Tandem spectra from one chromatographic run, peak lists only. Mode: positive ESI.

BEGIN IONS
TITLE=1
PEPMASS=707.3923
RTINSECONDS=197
116.0393 29
183.1263 21
186.1009 100
211.1236 29
214.0989 28
229.1364 22
284.1103 20
543.3010 26
600.8334 41
601.3347 29
END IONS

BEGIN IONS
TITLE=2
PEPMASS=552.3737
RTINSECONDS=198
70.0260 11
86.0604 7
183.1263 41
184.1295 5
211.1238 48
212.1272 7
229.1360 100
230.1392 13
324.2164 9
552.3735 6
END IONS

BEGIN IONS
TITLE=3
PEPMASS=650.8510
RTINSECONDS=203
173.1044 19
183.1263 13
201.1023 35
213.0669 13
230.0949 100
231.0984 12
300.1786 26
337.2129 28
365.2090 24
594.3245 14
END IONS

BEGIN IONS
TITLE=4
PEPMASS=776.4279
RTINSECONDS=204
230.0951 16
245.0961 100
246.0994 13
296.1836 13
331.1499 12
583.3231 36
584.3262 13
707.4113 14
725.4219 26
726.4246 11
END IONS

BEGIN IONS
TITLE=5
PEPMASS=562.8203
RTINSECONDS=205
171.1247 66
199.0860 58
227.0842 79
229.1363 67
230.0957 53
244.1113 100
245.1109 60
342.1705 57
344.1707 80
455.2604 62
END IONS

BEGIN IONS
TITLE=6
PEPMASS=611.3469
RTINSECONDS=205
169.1093 11
197.1070 20
245.0963 100
246.0995 13
296.1834 23
342.1711 15
395.2580 12
455.2603 13
583.3232 21
584.3267 8
END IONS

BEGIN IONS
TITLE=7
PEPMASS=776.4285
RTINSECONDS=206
230.0948 18
245.0964 100
246.0996 14
296.1838 15
331.1507 12
455.2612 11
583.3233 34
584.3255 13
707.4106 13
725.4222 23
END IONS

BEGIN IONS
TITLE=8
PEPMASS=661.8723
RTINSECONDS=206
229.1359 23
244.1123 35
245.0965 100
246.0995 13
298.1627 15
341.1711 31
342.1718 15
397.2372 19
496.3096 18
583.3231 20
END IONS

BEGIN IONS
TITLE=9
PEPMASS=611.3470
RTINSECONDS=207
70.0260 15
197.1067 23
201.1022 23
212.0829 14
245.0963 100
246.0994 14
296.1833 24
342.1708 16
455.2601 14
583.3224 24
END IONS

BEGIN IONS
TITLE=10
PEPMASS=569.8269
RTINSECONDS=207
70.0260 46
120.0498 43
171.1247 53
227.0842 59
229.1360 93
230.0952 45
245.0982 100
342.1706 58
358.1893 61
455.2617 64
END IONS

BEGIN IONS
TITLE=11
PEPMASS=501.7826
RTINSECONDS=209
70.0261 18
136.0473 38
155.0553 28
185.1420 50
213.1396 28
217.1141 37
229.1360 100
245.1114 32
286.1621 25
383.2204 39
END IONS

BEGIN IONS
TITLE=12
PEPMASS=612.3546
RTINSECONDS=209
171.1251 68
199.0863 40
199.1227 100
227.0837 60
245.0987 49
342.1716 37
344.1710 91
455.2604 41
583.3228 78
584.3250 30
END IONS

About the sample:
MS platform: impact HD
Preparation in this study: Culture extracts by C18 SPE eluted with methanol; UltiMate 3000 UPLC, Kinetex C18 column (50x2.1 mm), Bruker maXis Impact Q-TOF, ESI positive mode.
Study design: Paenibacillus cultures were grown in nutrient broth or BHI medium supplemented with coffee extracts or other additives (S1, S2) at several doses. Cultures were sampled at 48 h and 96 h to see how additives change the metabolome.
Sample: material: bacterial culture extract; medium: BHI; run type: medium control; time: 48 h
Study: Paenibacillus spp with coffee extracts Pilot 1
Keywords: Paenibacillus, Coffee
